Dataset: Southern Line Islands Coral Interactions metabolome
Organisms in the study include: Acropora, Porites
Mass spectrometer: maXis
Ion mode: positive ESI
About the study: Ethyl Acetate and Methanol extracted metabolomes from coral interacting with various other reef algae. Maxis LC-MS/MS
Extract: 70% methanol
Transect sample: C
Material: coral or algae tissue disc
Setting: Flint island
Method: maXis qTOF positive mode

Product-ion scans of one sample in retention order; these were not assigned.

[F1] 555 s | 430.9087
Mass	int [%]
76.9534	19
86.9375	22
102.0857	19
109.1024	100
110.1042	36
127.1113	38
158.9650	56
163.0731	19
204.8511	21
208.9536	19
221.1470	17
226.9535	62
227.0733	18
247.1338	21
251.0951	21
263.1970	19
267.2700	39
275.1974	18
277.2483	23
283.1653	19
306.7362	25
308.3313	17
317.2617	24
331.2312	22
361.3735	18
363.0099	25
363.1730	20
365.1078	17
371.2920	18
373.3017	28
376.2995	17
391.2787	89
392.2873	41
429.2674	27
429.3291	87
429.3777	23

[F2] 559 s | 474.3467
Mass	int [%]
109.1005	44
125.0626	38
135.0087	46
137.0771	39
150.0348	40
151.0385	35
153.1347	46
171.0715	49
172.1095	71
187.1432	40
197.0764	45
204.1037	35
237.1075	35
249.0758	44
306.0934	36
306.1269	41
345.2077	35
356.2068	38
360.2094	65
361.1925	100
361.3325	47
362.2426	37
365.1949	48
387.3154	35
413.1664	38
413.2231	42
415.2866	42
415.3561	55
417.2941	43
417.3735	35
431.3194	35
454.2657	41
471.3741	70
472.3532	64
472.3939	48
474.3522	96

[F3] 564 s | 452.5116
Mass	int [%]
111.0837	7
113.0628	6
114.0882	13
123.0401	6
123.0798	8
123.1151	7
124.0495	8
127.1134	10
135.1142	6
141.0923	8
149.1380	7
152.1157	8
163.0780	6
165.0896	9
172.1162	6
183.1285	6
203.0970	7
207.1591	7
214.2571	8
229.2678	6
237.1106	6
242.2734	7
242.2951	6
263.2097	6
265.1021	8
301.3532	7
305.2458	6
319.1857	7
321.1302	7
333.3570	6
385.1693	6
407.2701	6
413.2770	6
450.2332	7
450.2780	6
452.5143	100

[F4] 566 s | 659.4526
Mass	int [%]
137.0555	18
149.0921	19
152.0717	19
165.0464	17
165.0949	17
193.0780	19
193.9280	16
223.1406	16
253.1368	18
253.8752	18
267.1253	21
311.1724	18
320.1898	16
321.1628	30
321.2663	23
329.2385	18
339.1423	16
363.1391	16
376.2882	18
388.3247	19
388.8479	22
390.1310	18
407.2873	17
421.2871	16
459.3426	16
545.4491	18
549.2721	17
577.4595	21
583.4529	16
599.4393	37
600.4177	21
655.4359	16
657.3297	24
657.4689	40
657.5461	27
659.4571	100

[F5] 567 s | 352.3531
Mass	int [%]
100.0749	59
101.0769	22
110.1108	32
123.0417	26
137.1280	24
151.1490	33
158.9644	22
169.0882	36
176.1087	40
184.1190	30
203.1431	27
209.0808	28
227.0828	26
233.1088	26
235.1219	24
237.1466	27
250.1221	29
252.1818	32
263.1654	21
265.1743	24
267.1844	23
279.1678	23
287.1117	26
287.1727	53
288.1818	34
293.1598	22
296.3206	22
310.3344	47
311.1063	24
314.1920	100
321.3097	27
334.1982	26
350.1631	28
350.1961	66
350.3437	27
352.3570	89

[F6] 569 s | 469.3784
Mass	int [%]
97.0655	31
109.0982	71
116.0557	46
117.0937	45
123.0472	32
129.0647	37
149.0949	39
165.1619	38
172.1143	100
173.1175	32
174.1360	38
175.0776	35
182.0858	32
184.8870	36
195.1333	32
218.1625	36
223.0491	39
237.0855	38
242.2776	35
264.1675	35
277.1432	47
289.1492	34
292.2305	42
293.1635	49
321.3956	39
329.1672	39
339.1396	47
339.1982	43
344.2092	46
360.3239	32
387.2558	35
413.3355	32
425.3794	36
466.5353	96
467.5509	34
467.7988	43

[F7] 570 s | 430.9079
Mass	int [%]
52.9124	36
107.0827	44
111.0423	32
133.1003	49
137.0955	36
145.1071	37
149.1266	31
158.9653	100
159.1152	43
159.9649	31
162.9466	43
163.1073	38
165.0008	40
175.1119	39
184.0706	35
193.1284	57
197.0900	39
219.2133	32
226.9514	51
227.1641	38
249.1067	34
267.1749	35
277.1334	37
279.1881	32
301.1922	31
307.1035	45
329.3442	37
330.2081	35
345.1553	34
349.1976	32
373.2224	30
373.2608	34
386.7430	44
387.2128	36
429.2066	39
429.3613	49

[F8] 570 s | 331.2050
Mass	int [%]
122.0997	54
123.1157	71
148.1123	55
153.1319	73
201.0242	45
216.1798	55
229.1091	100
240.2681	63
241.2719	82
260.8590	9
273.1386	48
329.2684	66

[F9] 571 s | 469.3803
Mass	int [%]
116.0523	21
121.0618	6
127.0378	7
127.1119	16
129.0943	10
153.0519	9
168.1426	8
172.1157	7
181.0910	8
183.0973	9
185.1146	6
193.0843	6
203.0273	9
211.0717	9
215.1190	7
229.1124	7
239.1621	8
261.1872	6
302.8459	7
306.2777	6
311.2088	7
317.1816	8
319.1804	8
331.2219	10
343.2355	6
353.2338	8
355.1667	9
385.3199	9
406.4133	7
409.2994	6
414.3401	9
415.3293	6
467.2356	6
467.3303	10
467.8209	7
469.3862	100

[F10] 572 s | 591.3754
Mass	int [%]
107.0849	27
109.1066	27
121.1056	25
124.0917	23
134.9993	25
137.0513	24
137.1073	24
139.0391	23
165.0905	45
194.1894	23
211.0534	23
213.0750	22
226.9484	23
235.0797	22
235.1377	26
239.1405	25
251.1289	23
253.1093	24
266.2585	24
289.2552	29
303.2270	25
309.1231	23
323.1504	25
349.2202	24
379.1832	23
405.2505	24
433.3643	22
467.3346	22
475.3829	25
481.2702	23
515.3882	23
519.4267	25
588.2559	22
588.3102	22
589.4550	100
589.6543	22

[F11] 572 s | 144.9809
Mass	int [%]
103.9556	100
105.9537	26
121.9679	18
122.1130	7
123.9631	24
131.9607	33
133.9376	19
133.9614	26
134.9600	23

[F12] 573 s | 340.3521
Mass	int [%]
88.0979	41
97.0637	45
97.0970	45
100.0771	34
109.1066	40
111.0256	43
114.0899	48
116.1052	37
128.1079	42
129.1440	44
135.1173	49
137.1352	52
156.1069	40
159.0551	49
165.0905	42
167.1839	12
172.1119	60
178.1115	33
179.1490	29
198.9977	43
209.0179	58
226.2323	52
227.1223	24
240.2344	38
244.2056	25
261.8181	18
298.3117	44
308.1511	44
321.3211	42
338.2535	10
338.3348	100

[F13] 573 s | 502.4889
Mass	int [%]
97.0676	39
121.1034	32
138.0668	34
139.0391	35
147.0799	30
149.0902	30
158.9672	34
159.9651	31
165.0879	91
190.1309	40
219.0103	36
226.9512	33
227.1973	30
235.1377	30
251.1246	31
275.1591	32
275.2317	46
290.1523	42
375.3351	35
415.3495	52
417.3419	44
417.4168	34
424.1457	33
429.2309	37
439.3556	33
443.2398	38
443.3111	32
447.2717	35
454.7617	49
457.4191	33
460.3219	33
474.2660	35
500.2778	36
500.3852	63
500.5155	48
502.4890	100

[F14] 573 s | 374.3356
Mass	int [%]
133.0913	28
134.1058	34
139.0696	22
139.1142	31
145.1049	16
149.8373	33
150.0964	100
152.0920	8
159.0400	24
162.1398	27
164.9192	25
174.0654	25
194.1561	20
203.1039	35
220.9941	29
235.1743	37
243.0158	42
261.1486	29
271.2016	24
275.1190	38
275.1624	29
277.1436	25
282.7381	6
287.2135	37
301.1856	29
313.1887	33
317.1639	20
319.1876	29
327.3393	15
329.1987	33
331.1386	17
347.1182	19
359.1501	26
359.2694	33
372.2774	31
374.3374	30

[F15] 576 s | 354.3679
Mass	int [%]
93.0698	29
97.1026	33
100.0768	12
107.0866	31
107.1299	7
109.0627	27
111.1176	31
114.0955	25
148.9780	16
149.1375	27
158.1497	35
160.1257	12
163.0403	25
165.0568	40
168.1834	36
175.1431	18
179.1059	29
183.0779	22
185.1195	23
189.1682	27
201.1564	31
204.1797	23
239.1029	13
247.2343	30
257.2673	27
258.2291	24
258.2803	29
265.1547	31
282.2823	20
284.2955	100
285.2989	30
295.1566	15
295.3105	6
300.2908	29
321.2346	29
334.3471	23

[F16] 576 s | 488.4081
Mass	int [%]
99.9594	31
121.0965	31
158.9592	33
161.1322	38
175.0668	34
191.0673	27
223.0398	47
235.1553	43
249.1471	32
275.1649	28
291.2339	28
300.1597	27
305.1215	33
331.1920	28
331.2716	31
347.2841	29
376.1960	36
401.3051	30
421.2350	28
429.3468	43
432.3610	35
444.3413	31
445.3194	30
467.5226	27
471.2871	33
471.4125	30
472.3463	30
485.3925	68
485.5373	36
486.4006	64
486.4960	35
488.4144	100

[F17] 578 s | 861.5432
Mass	int [%]
138.0666	48
151.1116	50
212.0384	46
242.9131	42
309.1927	38
339.0113	38
340.3466	41
357.1195	42
361.1176	46
377.3512	40
380.4085	41
382.4001	39
382.4454	50
415.1789	90
455.9031	38
466.5351	40
471.2368	56
472.2523	64
473.2462	44
494.3517	43
496.3806	46
507.3896	44
527.2993	91
528.2966	38
563.2241	67
564.2549	43
581.2347	100
582.2230	40
591.9177	46
593.4101	47
619.2955	40
620.2996	44
731.4152	63
737.5001	41
857.6009	52
859.5833	47

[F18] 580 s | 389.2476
Mass	int [%]
95.0855	19
102.9628	13
121.1001	15
123.0739	17
149.0198	12
157.1806	12
161.0974	15
175.0463	21
184.0979	11
184.8946	13
187.1567	19
197.0763	15
204.1036	15
205.1001	16
213.0718	17
217.1205	15
251.1121	11
275.1177	16
281.1041	13
285.1210	13
291.1466	13
317.1906	12
321.1429	17
321.1714	15
331.1894	15
331.2329	18
332.1826	13
333.2209	13
335.0947	17
341.1775	14
364.1541	19
373.2075	13
383.0846	11
387.2398	26
387.3073	16
389.2520	100

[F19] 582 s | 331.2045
Mass	int [%]
127.0242	13
135.0014	16
147.0821	15
149.1240	19
154.9598	15
162.0635	15
178.1006	17
184.9816	29
189.0809	18
240.2649	22
273.1537	28
274.1196	10
274.1690	16
313.1354	21
329.1562	14
329.1923	16
331.2080	100

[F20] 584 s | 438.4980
Mass	int [%]
109.0647	8
112.9969	8
113.0583	7
114.9880	6
135.0729	8
141.0690	10
147.1157	6
179.1404	7
188.1048	6
189.1737	7
191.1828	6
196.9862	6
200.1386	6
214.1852	7
231.1015	7
242.2818	6
246.2089	9
250.1376	5
270.3099	8
273.1611	8
301.1708	7
305.1700	6
307.1830	6
315.1669	6
333.2379	6
371.1634	9
373.2446	9
376.4353	6
378.2675	6
395.1756	6
417.3016	7
418.3106	7
435.2659	6
436.2433	6
436.3638	6
438.5006	100

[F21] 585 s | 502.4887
Mass	int [%]
158.9663	40
185.0277	39
195.1388	48
197.0759	53
233.0392	56
235.1381	48
288.1516	39
301.1333	42
305.1706	38
317.0996	38
321.0388	38
346.2098	39
353.1959	41
371.1947	39
384.2183	39
390.3011	38
403.3849	53
415.4179	66
430.5013	44
436.7643	47
443.3195	41
445.2246	47
445.3284	46
458.3675	38
485.4120	38
499.2845	39
499.4093	66
500.5186	100
502.4958	65

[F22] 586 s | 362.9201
Mass	int [%]
100.0730	17
116.0707	13
149.0220	12
158.9624	43
165.0570	17
183.0620	16
193.0824	27
219.1307	17
223.1917	13
226.9554	24
227.9566	14
231.0654	16
232.1073	13
234.0277	17
237.1161	13
249.1113	14
261.1547	16
262.1882	13
263.1656	12
268.1158	15
277.1763	15
284.2826	12
290.2366	12
293.1903	12
301.1472	17
303.1469	15
304.2221	14
305.0975	12
305.2158	17
320.1550	12
321.3135	17
343.1760	14
360.3156	16
361.1664	25
361.2225	78
361.2722	100

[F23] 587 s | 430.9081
Mass	int [%]
48.0727	11
158.9639	100
177.0797	11
179.0717	14
219.1368	17
226.9528	68
233.1154	17
257.0732	16
263.2111	11
282.1660	15
283.2603	16
291.1701	11
291.2482	11
293.1773	17
295.1657	12
305.1500	13
307.1734	14
308.2243	16
315.1544	11
320.1838	14
329.2252	11
329.2686	14
343.1763	13
347.3332	11
349.1903	13
371.2794	12
373.2418	13
374.3153	15
385.0887	13
385.1439	19
385.2181	23
387.1447	12
428.2834	13
429.2621	41
429.3044	26
429.3303	32

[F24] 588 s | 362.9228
Mass	int [%]
154.1262	29
157.0906	42
158.9638	94
159.1228	31
159.9700	29
162.0536	29
179.1409	39
191.0293	30
193.0814	41
194.0839	39
197.8873	41
226.9499	93
231.1473	49
249.1068	31
252.1317	37
253.1472	33
265.1132	30
267.0840	42
277.1699	41
279.1982	32
291.2278	30
293.1471	38
295.0855	38
302.1707	39
303.1180	35
305.1707	36
309.0950	36
315.1218	31
315.3126	39
317.1318	35
321.2353	39
347.2293	32
360.4449	35
361.1390	33
361.2175	96
361.2750	100

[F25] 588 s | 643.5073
Mass	int [%]
97.1028	15
108.0778	11
122.1548	14
144.0757	11
158.9697	11
164.9242	13
205.1569	13
226.9560	22
233.0789	11
233.1093	14
262.2497	47
294.9385	13
313.2027	11
323.2827	11
335.2110	10
340.2881	10
380.4088	10
401.2415	14
401.3173	11
419.3667	12
458.9348	11
500.4799	40
515.4468	11
518.3746	13
518.4960	100
519.5004	27
543.4614	10
586.4685	14
605.9072	15
615.2466	10
625.5217	11
639.5694	14
640.4238	18
641.2493	36
641.4308	17
641.5076	35

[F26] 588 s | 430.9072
Mass	int [%]
90.9792	17
109.0981	23
111.1198	22
120.0497	28
141.0479	25
158.9647	100
185.1197	31
189.1684	18
190.1278	23
195.1721	23
203.1091	21
226.9548	45
233.1454	19
247.1783	25
251.0800	17
261.1803	19
269.0780	21
306.2039	16
311.3100	19
313.1987	17
315.1956	19
317.2023	20
328.9756	17
358.1995	22
360.9736	17
365.1414	20
369.2720	17
373.3335	16
374.1955	19
375.1933	20
375.2434	17
388.2549	21
400.8264	22
415.2108	17
429.2622	35
429.3100	54

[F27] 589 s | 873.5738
Mass	int [%]
117.0914	28
158.9669	26
177.1085	26
181.1174	30
226.9548	35
245.0799	23
280.1731	24
302.7068	26
320.8640	24
351.1825	27
359.2701	28
362.9199	34
363.1436	24
375.1817	25
379.1631	24
391.2082	33
391.2767	27
393.3582	28
430.9153	35
446.8794	25
450.3067	26
463.8811	26
466.5333	77
480.5124	26
505.3424	33
509.2335	28
533.2372	28
545.2922	26
593.2853	47
608.4026	27
689.2785	24
750.3976	26
760.5786	23
871.5719	100
871.7231	24
873.5714	49

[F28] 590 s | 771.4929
Mass	int [%]
52.0731	8
184.0745	100
201.0749	11
226.9503	54
229.1482	9
259.1707	10
263.1269	9
279.1016	10
291.1834	9
332.1458	8
345.2254	9
362.9253	21
380.2648	11
389.1959	18
404.3290	10
409.2948	10
421.2597	13
425.1905	9
430.9143	15
433.4011	13
457.2177	9
466.5381	11
471.3657	9
474.2567	10
474.4604	9
487.3141	10
489.2844	8
625.2689	9
704.5372	10
707.4247	9
710.3732	9
767.6585	10
768.6510	10
769.5294	23
769.5874	12
771.5002	54

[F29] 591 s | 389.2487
Mass	int [%]
105.0677	12
109.0628	10
109.1023	12
123.0406	9
150.0915	9
151.1507	13
163.0711	10
164.1123	13
165.0903	9
193.0813	10
199.1462	10
207.0712	16
223.0936	9
225.0540	10
245.8472	13
247.1002	10
251.1306	9
275.7731	12
287.1491	9
289.2812	10
291.1121	11
293.1362	9
296.3208	11
323.1464	9
329.1744	11
331.1925	10
331.2577	9
332.1530	10
333.2127	13
340.3575	12
347.3032	9
361.1780	9
386.0229	9
387.2289	17
387.2871	9
389.2534	100

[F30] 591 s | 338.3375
Mass	int [%]
109.1003	69
131.0873	84
133.0681	49
135.1287	55
139.0788	86
177.1219	57
179.0768	82
179.1701	63
195.1027	47
223.0669	88
224.1115	100
235.0824	76
237.1131	84
256.2599	82
264.0802	51
268.7355	67
276.1699	57
304.1041	51
320.3296	98
321.3029	33

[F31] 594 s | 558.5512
Mass	int [%]
92.8856	55
109.0668	43
110.0731	40
110.1044	45
121.1031	38
158.9620	44
243.1672	52
251.1271	45
253.1149	35
297.0060	45
331.1195	40
348.9144	39
351.3165	45
351.9360	37
353.1655	46
357.2054	36
363.1558	35
387.2943	41
390.3163	61
417.3221	38
424.2137	40
430.9220	41
431.2567	44
432.3528	35
479.2450	38
479.2755	39
483.8266	39
497.4002	37
513.4232	37
525.0471	35
555.4345	43
555.4984	64
556.2546	41
556.3658	36
556.4756	83
558.5522	100

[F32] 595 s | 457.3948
Mass	int [%]
116.0519	45
147.0845	29
149.1361	24
155.1432	22
162.1243	33
179.1486	32
187.1508	35
189.0835	26
197.1205	29
205.0796	31
211.1147	28
225.0479	25
225.1405	23
245.1172	29
256.0622	25
279.1213	29
279.1612	29
289.2099	29
303.2056	31
316.1998	23
319.2509	33
329.1597	27
371.2021	29
379.2018	30
389.1888	29
393.2081	33
399.2778	27
400.2801	24
403.2768	26
429.3372	24
431.3728	26
439.2462	23
443.3688	31
454.5019	29
455.2490	26
457.4006	100

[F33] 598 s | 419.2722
Mass	int [%]
123.9404	18
145.9085	19
151.1160	18
155.0685	19
165.1205	19
174.1224	17
176.0898	16
193.0869	21
205.1219	18
223.0841	16
226.9504	27
235.0939	20
245.1230	15
249.1090	19
253.1082	17
263.1326	18
264.1344	15
279.1596	17
282.1482	16
293.1490	16
331.2929	19
346.8980	23
353.2548	18
359.1787	18
361.2596	16
361.2896	20
363.1693	15
363.9018	15
369.4509	24
374.2138	22
387.2585	15
417.1740	18
417.2434	32
417.3011	91
417.4028	16
419.2699	100

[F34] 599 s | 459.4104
Mass	int [%]
143.1068	32
182.0880	29
207.0964	29
209.1494	36
216.0855	26
221.1619	32
234.0910	26
236.1327	26
247.0981	30
277.1755	32
307.2176	33
319.2040	40
339.1826	26
341.2200	29
343.2562	27
345.2430	37
349.1928	30
357.2877	38
359.3599	27
371.2693	29
389.2552	37
392.0045	56
392.0952	33
393.2942	34
397.2909	35
399.2852	37
401.3079	33
402.3253	28
413.1967	35
426.7092	32
440.2553	30
443.2815	27
444.3575	28
457.2689	34
457.3165	100
457.3900	46

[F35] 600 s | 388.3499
Mass	int [%]
95.9955	83
107.0000	57
107.0844	87
123.0402	62
123.1241	57
132.9644	60
149.0264	62
149.0968	76
149.1308	73
151.1110	59
151.1428	70
155.0659	59
160.1129	63
161.1724	76
193.0502	59
201.0177	70
209.0227	71
213.0561	60
237.1092	70
245.1446	67
261.1442	63
263.0969	83
269.2535	63
301.1842	63
303.2314	62
319.2678	60
323.1667	67
329.1689	63
331.2167	68
341.1890	100
344.1490	59
345.1984	67
345.2386	59
361.2071	83
371.1935	62
385.0368	67

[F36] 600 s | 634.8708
Mass	int [%]
123.0402	10
137.1020	9
158.9631	26
196.0261	10
226.9513	100
227.9543	18
235.0512	9
235.1152	11
242.9216	10
251.1329	12
266.1079	10
281.0892	9
295.9464	11
297.2318	10
311.2529	9
335.2131	9
346.3160	10
362.9311	25
373.1786	10
373.3094	10
376.3188	11
391.2401	11
393.2702	9
395.1790	10
411.9311	15
429.2742	11
437.8820	10
490.3091	10
503.4144	9
535.3807	9
573.3859	10
589.3278	9
631.5245	11
632.1437	9
633.2852	10
633.3397	11

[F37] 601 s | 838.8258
Mass	int [%]
123.0468	24
150.1388	18
226.9476	88
307.1512	19
327.2441	20
337.1729	19
347.1277	21
359.1409	26
362.9251	79
363.1825	40
367.1818	21
389.1917	19
430.9145	100
434.4682	18
443.3550	18
461.7855	19
466.5175	20
466.5582	33
467.5303	22
471.3122	21
473.3928	20
480.5101	28
487.4442	20
496.1793	19
498.9079	33
517.4121	20
541.2778	19
565.2366	19
573.4478	20
587.4738	20
591.8671	22
636.3794	19
691.3735	19
773.6301	21
803.5875	19
806.6201	19

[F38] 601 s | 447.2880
Mass	int [%]
111.0817	11
127.1113	9
129.0145	9
137.0181	9
147.0068	13
149.0919	8
151.0988	10
175.0243	8
175.9524	9
239.0809	9
247.1650	9
261.1860	11
261.2117	9
274.1649	12
277.1389	8
278.1438	9
289.1820	9
311.1336	8
329.1760	9
337.2204	9
345.1905	8
347.2464	9
374.1289	9
378.2363	9
385.2008	9
385.3052	12
391.2030	10
399.2384	13
399.3244	10
444.2691	12
444.3585	8
445.2622	11
445.3386	13
445.3616	15
445.3991	8
447.2933	100

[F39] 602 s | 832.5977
Mass	int [%]
115.0779	18
119.0857	17
158.9595	15
166.0943	15
173.0740	15
185.0738	15
214.1390	16
216.9237	15
225.1646	16
231.0988	16
251.0235	16
265.1682	15
295.1298	15
301.1128	15
315.1605	16
337.2034	16
347.2069	16
377.2861	19
445.2572	15
449.2223	16
453.5185	15
466.5329	100
467.5454	49
469.3359	28
476.3309	18
480.5511	17
481.5443	15
495.5651	15
504.1131	18
522.4152	20
557.4816	15
558.8375	22
573.4786	18
710.4402	15
830.6133	20
832.6088	57

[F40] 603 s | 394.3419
Mass	int [%]
107.9620	7
134.0984	9
158.9671	8
159.1177	6
178.9907	8
181.0846	6
212.1342	6
220.1161	7
223.0908	5
223.1295	5
224.1504	6
231.1866	9
236.1427	8
237.1041	6
244.1370	6
251.1182	6
252.0874	5
269.1861	6
273.2144	6
280.1168	7
280.3268	7
305.2438	6
309.1544	7
319.1447	5
321.6671	6
322.2635	7
323.2581	20
334.2132	11
335.1053	5
341.1734	6
376.2316	6
391.2889	9
392.2029	5
392.2567	6
392.3369	5
394.3443	100
